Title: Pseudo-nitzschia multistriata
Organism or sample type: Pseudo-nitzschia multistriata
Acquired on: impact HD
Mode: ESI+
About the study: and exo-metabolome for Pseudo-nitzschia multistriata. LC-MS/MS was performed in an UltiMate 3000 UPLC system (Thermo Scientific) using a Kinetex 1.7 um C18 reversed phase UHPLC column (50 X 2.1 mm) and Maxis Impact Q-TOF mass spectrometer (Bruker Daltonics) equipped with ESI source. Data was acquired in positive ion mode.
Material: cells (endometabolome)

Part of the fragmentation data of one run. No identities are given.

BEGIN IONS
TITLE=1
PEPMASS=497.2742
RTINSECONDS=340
497.2747 999
495.2571 99
494.5564 87
442.2102 61
441.2137 251
437.2074 117
325.1543 36
313.2585 47
309.1522 58
309.1060 36
295.1353 80
263.1030 35
253.0867 52
251.0980 37
249.0900 38
237.0894 97
235.1082 36
235.0670 44
223.0677 76
209.0504 45
181.0551 46
179.0347 35
137.0220 55
124.0474 47
123.0782 42
123.0037 78
122.0565 40
80.0044 39
END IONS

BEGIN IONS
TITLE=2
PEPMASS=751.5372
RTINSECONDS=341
751.5359 999
749.4016 10
692.4381 9
691.4335 30
568.4417 23
567.4337 41
545.4557 13
498.3075 33
497.3047 110
496.2876 48
495.2872 173
473.3041 7
349.1861 10
313.2594 20
311.2431 28
279.1376 7
278.1653 11
243.0662 7
237.1969 17
209.0517 9
193.0580 9
184.0449 102
183.0369 11
164.9591 10
146.9479 43
137.0219 7
88.0684 26
86.0516 21
END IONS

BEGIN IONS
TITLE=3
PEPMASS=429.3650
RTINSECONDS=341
429.3633 68
427.2012 52
247.1458 35
233.1298 53
219.1139 78
209.0574 70
205.0981 214
197.0546 51
193.0931 38
191.0810 198
189.0999 37
187.0819 34
183.0352 36
177.0974 61
177.0623 247
175.0815 82
166.0647 97
165.0605 999
163.0809 211
149.0636 139
137.0617 53
137.0252 34
123.0034 37
121.0625 37
109.0610 32
109.0255 37
97.0214 42
95.0422 33
END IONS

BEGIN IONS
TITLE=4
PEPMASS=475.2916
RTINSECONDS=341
475.2888 58
473.3397 148
473.2950 63
473.2108 50
419.2292 66
418.2461 31
381.1707 35
375.2388 36
365.1669 59
364.1614 276
363.1611 749
327.1629 34
313.2578 66
308.0971 199
307.0952 999
252.0284 311
251.0266 933
237.0834 32
221.0922 38
174.9841 33
151.0400 43
147.0836 59
123.0440 55
123.0038 97
115.0356 32
END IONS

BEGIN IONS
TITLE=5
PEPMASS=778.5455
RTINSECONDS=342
778.5524 154
521.3086 31
495.2908 20
185.0476 68
184.0451 999
118.0833 21
86.0520 26
END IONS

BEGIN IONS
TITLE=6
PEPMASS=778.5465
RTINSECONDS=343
778.5535 172
521.3018 47
185.0492 47
184.0459 999
END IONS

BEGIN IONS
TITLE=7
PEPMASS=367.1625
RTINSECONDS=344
367.1574 206
365.1813 426
321.1144 200
311.1672 295
309.1505 432
307.1391 212
303.1371 260
293.1200 295
279.1059 319
277.1416 245
251.1042 242
237.0903 999
209.0558 286
195.1125 257
193.0534 319
183.0350 355
179.0789 230
179.0388 501
165.0211 355
137.0612 257
137.0230 224
124.9864 203
123.0039 734
121.0260 334
99.0035 245
END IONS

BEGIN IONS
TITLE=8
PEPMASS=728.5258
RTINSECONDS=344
728.5244 54
687.4441 71
686.4406 299
685.4382 554
385.1752 24
209.0550 23
197.0514 29
185.0482 58
184.0452 999
END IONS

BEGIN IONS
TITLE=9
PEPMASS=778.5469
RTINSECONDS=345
778.5532 210
521.3038 35
493.2767 21
185.0491 59
184.0451 999
124.9615 25
END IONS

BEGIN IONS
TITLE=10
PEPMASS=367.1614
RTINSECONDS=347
367.1584 699
365.1840 722
324.3125 451
309.1449 539
307.1387 422
307.1047 451
293.1938 500
293.1153 742
291.1292 354
251.0702 349
237.0880 441
235.1093 514
209.0538 999
195.0686 912
193.0542 325
183.0342 766
181.0602 388
179.0380 742
123.0045 597
END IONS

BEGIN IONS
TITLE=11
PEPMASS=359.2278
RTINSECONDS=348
359.2271 999
357.2512 71
357.1377 47
316.9135 55
223.0704 59
121.0643 61
97.0218 46
END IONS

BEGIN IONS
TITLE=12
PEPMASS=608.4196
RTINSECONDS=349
608.4196 999
605.4193 83
605.2740 35
579.9324 54
550.2532 38
548.2724 114
547.2704 287
503.2995 33
412.3022 42
337.1026 39
325.1545 38
313.2600 55
311.1236 33
307.1330 40
291.1029 39
279.1071 32
277.1216 38
237.0846 67
205.0960 34
197.0555 39
195.0718 54
186.1208 37
181.0558 70
142.9057 33
132.1016 59
123.0405 45
123.0023 68
97.0537 33
END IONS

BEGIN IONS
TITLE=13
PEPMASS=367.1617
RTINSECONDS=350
367.1585 405
365.2183 229
365.1412 207
309.1226 235
279.1398 170
277.1192 194
253.1202 148
237.0896 999
223.0674 178
221.0887 222
210.0562 144
193.0551 363
181.0585 235
179.0379 450
153.0202 144
124.9824 207
123.0433 444
123.0035 226
121.0238 229
END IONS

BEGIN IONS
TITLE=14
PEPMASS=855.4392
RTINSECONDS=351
855.4371 66
853.4733 52
852.3986 23
670.4902 21
669.4897 28
631.4253 159
630.4207 504
629.4185 999
626.2704 21
625.2636 54
571.2197 41
400.2387 36
399.2396 121
381.2302 35
345.1884 51
341.0403 32
325.2043 29
305.2012 24
184.0464 26
146.9462 28
END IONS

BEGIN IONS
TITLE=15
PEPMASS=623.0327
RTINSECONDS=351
623.0336 999
621.4136 87
559.0164 61
558.0133 309
541.0075 176
540.0022 894
478.9714 41
477.9829 394
475.9895 203
455.9803 119
415.9668 153
413.9654 140
411.9740 45
393.9598 213
353.9479 47
352.9300 54
351.9475 95
331.9406 108
289.9271 79
287.9282 61
269.9195 53
END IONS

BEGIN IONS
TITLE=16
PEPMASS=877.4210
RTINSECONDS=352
877.4207 999
875.6523 14
875.4054 25
632.4319 12
631.2469 19
630.2399 21
629.2391 85
627.2684 9
599.2692 9
597.2604 8
594.2798 16
593.2761 32
577.1814 20
576.1873 53
575.1874 168
533.2518 17
529.2419 12
527.2916 14
455.2227 12
409.2097 13
347.1897 22
339.1312 9
329.0085 14
311.1357 8
305.1553 9
293.1326 14
217.0791 45
215.1009 8
END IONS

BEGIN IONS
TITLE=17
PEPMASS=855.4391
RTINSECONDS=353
855.4376 98
853.4744 28
631.4260 119
630.4221 483
629.4179 999
625.2646 52
400.2417 30
399.2402 150
381.2279 21
345.1910 60
325.2007 27
248.9829 23
230.9691 26
184.0473 27
END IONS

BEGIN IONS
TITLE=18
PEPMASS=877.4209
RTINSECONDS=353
877.4205 999
875.4089 13
874.4453 14
873.4260 7
738.4915 6
650.4557 8
649.4468 11
631.2245 7
630.2424 27
629.2330 92
603.2491 9
599.2560 7
593.2807 37
592.2682 14
591.2568 8
577.2020 9
576.1937 44
575.1876 178
407.1611 8
347.1860 12
329.0154 11
309.1542 7
293.1290 6
270.9639 18
226.9462 8
221.0961 6
217.0815 28
123.0029 18
END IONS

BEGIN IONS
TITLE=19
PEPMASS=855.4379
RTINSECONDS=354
855.4352 93
853.4819 22
632.4309 21
631.4246 103
630.4207 498
629.4185 999
625.2632 36
571.2161 29
400.2421 20
399.2409 113
381.2289 25
345.1916 71
325.2015 37
305.1989 22
184.0444 22
END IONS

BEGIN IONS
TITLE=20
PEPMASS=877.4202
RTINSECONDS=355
877.4210 999
875.6188 8
875.4002 26
874.4484 7
873.5255 7
631.2397 12
630.2415 40
629.2321 72
600.2563 11
599.2516 16
598.2343 8
594.2691 9
593.2707 20
592.2614 7
577.1857 26
576.1965 40
575.1890 166
567.2149 7
539.2273 13
421.2715 7
347.1864 24
341.1907 9
329.0138 13
293.1306 7
270.9685 17
217.0784 28
197.0503 7
124.0520 9
END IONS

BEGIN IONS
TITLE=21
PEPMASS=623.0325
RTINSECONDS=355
623.0314 999
558.0131 311
541.0077 84
540.0042 921
477.9843 406
475.9878 171
457.9773 46
455.9809 133
415.9644 147
413.9679 154
411.9715 62
395.9565 54
393.9618 208
353.9395 43
351.9485 48
331.9398 107
289.9260 51
END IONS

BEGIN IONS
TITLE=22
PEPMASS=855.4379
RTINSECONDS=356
855.4401 79
853.4843 23
853.4341 22
631.4243 89
630.4213 480
629.4173 999
625.2643 46
571.2186 31
400.2419 41
399.2415 128
345.1904 68
327.1794 27
325.1981 36
305.1935 37
184.0449 33
END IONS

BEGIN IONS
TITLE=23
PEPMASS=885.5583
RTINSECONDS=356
885.5591 592
870.5610 20
869.5548 108
868.5511 347
867.5488 595
595.2797 78
594.2773 345
593.2734 999
592.2677 373
561.2491 33
535.2559 38
534.2547 181
533.2507 495
END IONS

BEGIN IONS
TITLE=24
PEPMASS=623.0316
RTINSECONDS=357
623.0315 999
559.0239 47
558.0143 259
541.0040 71
540.0037 779
477.9833 343
475.9889 215
457.9781 53
455.9792 130
415.9630 109
413.9673 101
395.9583 54
393.9606 210
353.9461 39
351.9473 70
331.9389 90
291.9243 42
289.9273 38
287.9352 43
END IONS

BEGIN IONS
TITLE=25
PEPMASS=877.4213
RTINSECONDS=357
877.4214 999
875.4570 19
875.3984 25
649.4496 18
631.2361 14
630.2441 34
629.4014 13
629.2380 85
601.2375 20
600.2477 35
599.2508 141
598.2460 63
593.2696 19
577.1780 13
576.1965 74
575.1877 262
540.2286 26
539.2234 59
507.2717 12
347.1841 35
293.1253 20
270.9684 12
218.0829 14
217.0807 33
215.0709 12
195.0709 11
115.0337 18
END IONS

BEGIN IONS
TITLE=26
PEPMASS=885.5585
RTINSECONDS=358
885.5586 628
869.5554 84
868.5500 230
867.5483 382
595.2827 57
594.2776 368
593.2742 999
592.2659 341
561.2498 22
535.2592 29
534.2560 161
533.2512 454
END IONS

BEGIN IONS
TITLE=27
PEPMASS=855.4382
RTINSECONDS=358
855.4407 105
853.4183 39
671.4284 27
632.4302 30
631.4301 148
630.4219 443
629.4177 999
626.2640 25
625.2598 35
607.2568 20
575.2070 21
571.2197 28
400.2431 31
399.2409 167
345.1906 98
325.1964 21
305.1942 34
248.9834 28
184.0448 42
END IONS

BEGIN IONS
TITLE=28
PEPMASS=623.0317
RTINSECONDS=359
623.0320 999
621.4178 38
559.0216 34
558.0148 297
541.0062 104
540.0016 871
478.9880 55
477.9825 324
475.9867 173
455.9821 148
415.9638 107
413.9673 66
395.9558 40
393.9604 183
391.9658 41
373.9485 38
353.9471 57
351.9490 46
331.9422 90
289.9234 70
287.9294 43
204.9489 35
END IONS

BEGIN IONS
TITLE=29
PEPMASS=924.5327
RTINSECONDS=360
924.5353 78
649.2286 96
648.2322 309
647.2339 633
646.2285 999
630.2273 122
629.2230 231
628.2179 127
603.2357 65
602.2317 106
601.2289 117
590.2139 76
589.2142 248
588.2160 496
587.2128 974
562.2231 82
561.2216 82
560.2236 299
559.2151 88
557.1877 59
556.1871 113
555.1849 308
545.2221 71
544.2241 189
543.2197 355
527.2089 67
526.2119 142
525.2121 424
END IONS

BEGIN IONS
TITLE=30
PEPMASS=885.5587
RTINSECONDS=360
885.5533 694
883.6592 56
883.5396 40
883.4921 29
869.5495 78
868.5510 233
867.5490 338
866.5261 33
865.5534 29
801.4415 32
800.5470 33
780.5350 31
656.4386 51
605.2620 41
595.2844 86
594.2761 398
593.2741 999
592.2667 388
591.2627 75
561.2516 33
535.2578 44
534.2488 145
533.2517 389
532.2377 29
531.2430 30
295.1375 32
237.0880 30
211.0700 39
END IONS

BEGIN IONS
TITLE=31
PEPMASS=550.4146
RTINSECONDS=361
211.1218 588
209.1077 643
207.0929 513
203.1171 874
201.1395 527
199.1227 804
197.1063 809
185.1021 793
183.0907 549
177.1358 630
175.1198 518
173.1075 484
171.0876 692
169.0701 515
161.1000 678
159.0850 707
157.0696 999
147.0840 657
145.0671 908
139.0775 540
133.0649 672
133.0287 873
131.0501 429
121.0628 441
119.0478 859
109.0609 554
105.0293 705
95.0432 670
END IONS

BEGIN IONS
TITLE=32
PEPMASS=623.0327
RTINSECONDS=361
623.0328 999
558.0127 316
541.0057 128
540.0026 866
495.9977 42
477.9830 341
475.9851 174
457.9790 47
455.9794 118
415.9632 99
413.9679 124
411.9697 38
393.9608 184
351.9454 39
333.9346 37
331.9429 37
289.9270 50
287.9307 37
269.9181 42
END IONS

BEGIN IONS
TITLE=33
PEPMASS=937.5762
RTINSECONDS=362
661.2797 87
661.2232 40
660.2760 349
659.2714 999
657.2587 29
643.1897 28
629.2562 58
628.2492 348
627.2448 870
609.2343 61
601.2508 27
600.2529 135
599.2488 360
571.2502 34
540.2356 42
524.2324 62
523.2303 102
522.2188 33
494.2100 44
493.2086 161
492.2084 581
491.2053 40
460.1791 49
433.1958 29
432.1839 120
405.1943 35
404.1901 52
253.1177 33
END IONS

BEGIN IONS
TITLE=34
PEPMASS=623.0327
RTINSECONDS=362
623.0323 999
558.0146 268
541.0034 105
540.0040 765
477.9832 355
475.9870 154
457.9789 54
455.9808 137
415.9623 88
413.9705 106
393.9609 127
353.9442 47
351.9456 53
331.9398 82
289.9273 60
269.9163 43
END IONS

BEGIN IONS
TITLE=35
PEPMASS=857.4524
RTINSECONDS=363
857.4536 95
855.4357 58
633.4392 103
632.4387 408
631.4345 999
630.4216 180
629.4177 420
625.2634 50
573.2378 33
571.2179 21
400.2448 52
399.2429 177
348.2090 21
347.2085 59
345.1910 40
329.1922 26
325.1981 34
248.9841 36
END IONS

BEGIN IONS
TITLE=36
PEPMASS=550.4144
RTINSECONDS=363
548.5997 493
239.1596 433
223.1231 397
212.1250 460
209.1085 592
205.1358 966
199.1210 609
183.0885 420
182.0863 377
173.1008 367
159.0882 632
158.0755 400
157.0713 559
151.0779 956
145.0677 999
142.9028 688
137.0939 460
135.0849 735
133.0644 556
133.0280 609
124.0535 420
123.0803 744
121.0654 575
119.0462 542
109.0613 562
105.0287 589
95.0431 493
80.0052 546
END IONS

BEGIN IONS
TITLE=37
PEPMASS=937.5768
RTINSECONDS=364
937.5768 33
661.2803 89
660.2751 337
659.2720 999
644.2802 23
643.2748 77
641.2650 21
629.2491 76
628.2487 336
627.2452 959
611.2459 97
610.2451 28
609.2350 82
601.2565 41
600.2524 155
599.2485 370
579.2261 42
571.2502 24
524.2339 43
523.2297 133
494.2198 46
493.2119 211
492.2084 791
491.1996 45
460.1812 70
432.1830 126
405.1931 31
404.1874 140
END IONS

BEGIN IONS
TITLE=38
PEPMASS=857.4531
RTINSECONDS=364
857.4525 125
854.4661 22
633.4432 87
632.4386 441
631.4330 999
630.4213 107
629.4179 253
626.2694 23
625.2678 43
573.2314 50
400.2489 46
399.2414 143
381.2292 23
347.2057 89
329.1962 20
325.2002 42
307.2086 35
248.9842 27
END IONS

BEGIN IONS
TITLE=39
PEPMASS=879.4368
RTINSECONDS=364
879.4363 999
877.7643 13
877.4191 200
655.4451 20
631.2437 18
630.2387 14
629.2381 82
593.2749 93
585.2344 14
579.2000 18
578.2151 44
577.2040 187
576.1993 14
575.1909 50
549.2081 13
533.2500 14
519.2551 19
347.1806 24
329.0152 19
311.2427 18
270.9685 16
217.0808 90
211.0646 13
135.0822 15
END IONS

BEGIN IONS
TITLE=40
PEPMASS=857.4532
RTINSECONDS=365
857.4542 96
633.4428 96
632.4368 468
631.4342 999
630.4183 55
629.4178 112
625.2693 43
573.2300 23
400.2416 33
399.2414 134
381.2277 26
359.2482 21
347.2078 48
341.0364 22
325.1974 27
307.2131 46
184.0453 24
END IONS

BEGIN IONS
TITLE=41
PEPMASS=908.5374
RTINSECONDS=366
908.5339 87
904.5700 43
633.2304 46
632.2339 290
631.2357 572
630.2318 999
629.2192 145
626.2694 44
625.2683 38
616.2216 45
615.2307 133
614.2308 340
613.2297 502
599.2175 38
598.2106 41
593.2683 50
582.1943 82
581.1970 189
580.1968 287
573.2076 97
572.2164 259
571.2129 556
570.2078 411
553.2011 58
508.1709 46
506.1956 44
498.1853 41
497.1783 40
END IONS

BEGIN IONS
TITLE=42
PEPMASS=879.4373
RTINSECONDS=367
879.4362 999
877.4963 17
877.4194 87
657.4426 42
631.2290 13
630.2420 27
629.2336 86
594.2787 20
593.2732 26
578.2067 44
577.2035 143
576.1777 19
575.1899 21
533.2493 13
309.1138 13
273.1701 12
270.9666 41
248.9875 16
217.0890 30
197.0542 12
109.0264 14
102.0520 13
END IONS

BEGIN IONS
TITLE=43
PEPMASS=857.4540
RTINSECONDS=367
857.4606 71
633.4388 95
632.4373 447
631.4338 999
630.4228 38
629.4182 91
626.2618 27
625.2650 36
573.2349 38
400.2448 35
399.2404 156
381.2277 32
348.2124 20
347.2063 71
329.1949 25
325.1991 49
307.2121 23
248.9836 23
184.0459 20
END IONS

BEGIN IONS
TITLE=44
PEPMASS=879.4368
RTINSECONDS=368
879.4357 999
877.5889 13
877.4229 133
658.4515 36
657.4501 98
630.2277 30
629.2385 96
622.0290 16
609.2640 15
593.2678 34
579.2021 19
578.2099 52
577.2018 229
399.2408 17
347.1801 15
333.2310 19
329.0168 14
295.1455 19
270.9735 21
253.0846 14
217.0821 54
137.0208 16
91.0124 15
83.0383 18
END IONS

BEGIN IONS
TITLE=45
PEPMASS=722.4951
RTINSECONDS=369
719.4934 21
686.4491 48
685.4421 160
665.4631 66
664.4587 263
663.4551 432
609.3903 60
608.3978 327
607.3920 727
553.3328 58
552.3298 331
551.3275 999
497.2634 34
496.2669 198
495.2619 832
440.1947 61
439.1949 164
383.1306 45
184.0444 62
123.0430 23
END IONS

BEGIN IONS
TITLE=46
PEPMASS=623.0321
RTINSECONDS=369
623.0320 999
559.0165 37
558.0151 329
541.0070 121
540.0037 921
477.9827 357
475.9901 190
457.9767 65
455.9823 173
415.9636 117
413.9685 125
395.9557 36
393.9607 176
353.9455 39
351.9488 58
333.9340 42
331.9402 118
329.9454 38
289.9264 52
125.9540 40
END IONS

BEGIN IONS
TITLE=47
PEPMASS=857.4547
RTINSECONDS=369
857.4504 91
633.4412 90
632.4374 375
631.4341 999
630.4300 25
629.4163 80
625.2692 39
573.2328 27
400.2457 25
399.2409 131
347.2070 78
329.1966 40
325.1977 32
307.2091 22
END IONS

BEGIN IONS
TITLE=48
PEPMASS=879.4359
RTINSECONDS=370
879.4374 999
877.4297 58
658.4517 112
657.4502 333
630.2480 23
629.2318 73
625.2721 20
601.2332 15
599.2495 19
593.2764 51
579.2009 28
578.2045 29
577.2081 201
575.1877 20
475.2593 20
399.2333 36
373.2260 40
359.2439 22
355.2163 17
333.2259 28
325.1961 16
323.0239 15
271.0996 14
270.9684 21
217.0808 57
184.0445 17
173.1049 15
127.1120 15
END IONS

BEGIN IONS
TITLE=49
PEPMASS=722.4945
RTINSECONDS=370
686.4349 45
685.4371 132
665.4561 41
664.4576 265
663.4556 441
609.4017 82
608.3926 400
607.3917 864
553.3323 98
552.3283 343
551.3281 999
497.2719 43
496.2648 293
495.2615 970
440.1998 66
439.1970 215
383.1318 38
363.1627 39
184.0463 39
END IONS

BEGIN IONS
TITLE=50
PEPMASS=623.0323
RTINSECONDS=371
623.0328 999
559.0157 42
558.0153 294
541.0050 109
540.0031 961
478.9830 43
477.9858 353
475.9877 200
457.9754 55
455.9804 212
415.9644 120
413.9676 134
395.9561 35
393.9623 203
353.9431 50
351.9470 92
331.9403 76
311.9300 37
292.9109 44
289.9259 57
287.9311 54
END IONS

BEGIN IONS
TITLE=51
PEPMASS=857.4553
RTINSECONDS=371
857.4524 84
855.4368 53
854.4941 27
673.4515 20
633.4431 101
632.4370 444
631.4340 999
630.4187 45
629.4193 62
625.2665 45
577.2619 27
573.2339 44
517.2421 23
400.2441 42
399.2415 149
347.2044 52
341.0341 22
329.1977 21
307.2084 34
230.9693 25
184.0479 20
END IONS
